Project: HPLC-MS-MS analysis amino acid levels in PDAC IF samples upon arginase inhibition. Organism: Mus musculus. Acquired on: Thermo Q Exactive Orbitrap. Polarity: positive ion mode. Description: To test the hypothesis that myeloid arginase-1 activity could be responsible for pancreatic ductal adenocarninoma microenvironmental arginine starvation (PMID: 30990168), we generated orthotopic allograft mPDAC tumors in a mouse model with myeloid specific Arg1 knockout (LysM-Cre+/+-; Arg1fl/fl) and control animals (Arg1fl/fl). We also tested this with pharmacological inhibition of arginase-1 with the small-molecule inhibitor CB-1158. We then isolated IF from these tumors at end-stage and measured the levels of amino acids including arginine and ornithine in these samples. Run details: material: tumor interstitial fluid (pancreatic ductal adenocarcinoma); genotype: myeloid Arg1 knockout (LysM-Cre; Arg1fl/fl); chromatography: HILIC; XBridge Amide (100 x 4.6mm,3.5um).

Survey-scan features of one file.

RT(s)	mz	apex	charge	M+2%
463	140.002	6.5e5	-	-
463	157.071	5.7e5	-	-
463	231.984	5.1e5	-	-
463	222.005	5.0e5	-	-
463	255.184	4.8e5	-	-
463	155.075	4.7e5	-	-
463	218.943	4.3e5	-	-
463	225.970	4.3e5	-	-
463	115.087	4.2e5	-	-
463	284.099	4.1e5	-	-
463	263.244	3.4e5	-	-
463	186.995	3.1e5	-	-
463	146.019	2.9e5	-	-
463	140.044	2.7e5	-	-
463	245.149	2.7e5	-	-
463	157.079	2.1e5	-	-
463	183.061	1.9e5	-	-
463	118.051	1.7e5	-	-
463	157.064	1.6e5	-	-
463	247.176	1.6e5	-	-
463	225.072	1.6e5	-	-
463	176.128	1.5e5	-	-
463	199.999	1.5e5	-	-
463	126.055	1.4e5	-	-
463	184.045	1.3e5	-	-
463	273.968	1.3e5	-	-
463	298.012	1.3e5	-	-
463	107.065	1.2e5	-	-
463	118.057	1.2e5	-	-
463	300.120	1.2e5	-	-
463	106.046	1.1e5	-	-
463	328.352	1.1e5	-	-
463	291.997	1.1e5	-	-
463	289.942	1.0e5	-	-
463	284.972	9.0e4	-	-
463	218.007	9.0e4	-	-
463	232.049	8.3e4	-	-
463	313.986	8.2e4	-	-
463	111.059	7.7e4	-	-
463	201.160	6.9e4	-	-
